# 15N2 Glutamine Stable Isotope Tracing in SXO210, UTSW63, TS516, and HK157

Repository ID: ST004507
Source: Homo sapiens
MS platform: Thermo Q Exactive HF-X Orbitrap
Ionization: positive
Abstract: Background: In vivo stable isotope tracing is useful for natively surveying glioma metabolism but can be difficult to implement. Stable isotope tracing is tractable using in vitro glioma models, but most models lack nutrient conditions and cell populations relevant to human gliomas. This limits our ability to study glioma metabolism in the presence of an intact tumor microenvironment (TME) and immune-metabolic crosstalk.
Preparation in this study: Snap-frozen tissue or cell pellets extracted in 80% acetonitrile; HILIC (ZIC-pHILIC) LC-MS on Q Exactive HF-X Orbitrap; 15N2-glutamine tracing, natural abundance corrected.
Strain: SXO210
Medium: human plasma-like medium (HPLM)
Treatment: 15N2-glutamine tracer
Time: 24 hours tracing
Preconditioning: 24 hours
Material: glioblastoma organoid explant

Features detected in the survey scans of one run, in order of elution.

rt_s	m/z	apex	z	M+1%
187	193.001	5.0e5	-	-
187	160.042	3.4e5	-	-
187	279.093	2.0e5	-	-
187	774.540	1.6e5	-	-
187	176.070	1.4e5	-	-
187	796.617	1.3e5	-	-
187	150.055	1.2e5	-	-
187	526.430	1.2e5	-	-
187	178.122	1.2e5	-	-
187	372.100	1.2e5	-	-
187	284.294	1.2e5	-	-
187	142.086	9.9e4	-	-
187	139.050	9.5e4	-	-
187	212.604	9.4e4	-	-
187	123.084	9.0e4	-	-
187	457.276	8.8e4	-	-
187	286.309	8.5e4	-	-
187	452.230	7.9e4	-	-
187	138.066	7.8e4	-	-
187	96.080	7.7e4	-	-
187	120.055	6.6e4	-	-
187	150.146	6.5e4	-	-
188	207.017	5.1e5	-	-
188	209.012	2.3e5	-	-
188	471.338	7.4e4	-	-
188	336.146	7.4e4	-	-
188	75.100	5.2e4	-	-
189	91.054	5.6e5	-	-
189	335.105	3.4e5	-	-
189	304.313	3.3e5	-	-
189	338.289	1.1e5	-	-
189	602.445	1.1e5	-	-
189	718.535	8.5e4	-	-
189	369.121	8.5e4	-	-
189	357.087	7.9e4	-	-
189	117.066	5.4e4	-	-
189	168.101	4.8e4	-	-
190	168.065	2.8e5	-	-
190	482.403	1.3e5	-	-
190	179.063	1.2e5	-	-
190	128.070	1.1e5	-	-
190	774.599	1.1e5	-	-
190	301.328	7.9e4	-	-
190	210.133	7.7e4	-	-
190	235.080	6.8e4	-	-
191	212.099	2.8e5	-	-
191	815.697	1.2e5	-	-
191	170.081	1.1e5	-	-
191	228.231	1.0e5	-	-
191	789.545	9.8e4	-	-
191	468.388	8.6e4	-	-
191	96.063	8.4e4	-	-
191	809.586	8.3e4	-	-
191	718.572	8.2e4	-	-
191	280.120	8.0e4	-	-
191	725.528	7.9e4	-	-
191	424.362	7.6e4	-	-
191	282.278	7.0e4	-	-
191	350.332	6.7e4	-	-
191	476.305	6.2e4	-	-
191	422.183	6.1e4	-	-
192	212.089	2.4e5	-	-
192	429.376	2.3e5	-	-
192	399.249	1.5e5	-	-
192	300.326	1.4e5	-	-
192	795.607	1.4e5	-	-
192	212.105	8.1e4	-	-
192	728.557	6.9e4	-	-
192	129.065	6.1e4	-	-
194	440.356	2.5e5	-	-
194	458.346	2.4e5	-	-
194	332.342	1.7e5	-	-
194	514.393	1.6e5	-	-
194	172.133	1.6e5	-	-
194	268.099	1.5e5	-	-
194	313.175	1.3e5	-	-
194	214.179	1.2e5	-	-
194	689.557	8.1e4	-	-
195	116.107	2.7e5	-	-
195	272.149	1.4e5	-	-
195	590.424	1.3e5	-	-
195	751.545	1.2e5	-	-
195	168.068	1.2e5	-	-
195	245.135	1.0e5	-	-
195	89.107	9.7e4	-	-
195	811.667	8.1e4	-	-
195	540.446	7.8e4	-	-
195	257.302	7.6e4	-	-
195	347.334	6.9e4	-	-
195	169.133	6.7e4	-	-
195	168.113	6.4e4	-	-
195	256.175	6.2e4	-	-
196	145.985	1.5e5	-	-
196	779.576	9.6e4	-	-
196	748.524	7.7e4	-	-
196	430.087	7.1e4	-	-
196	718.593	7.0e4	-	-
196	311.203	6.6e4	-	-
197	271.165	1.0e5	-	-
197	318.299	9.7e4	-	-
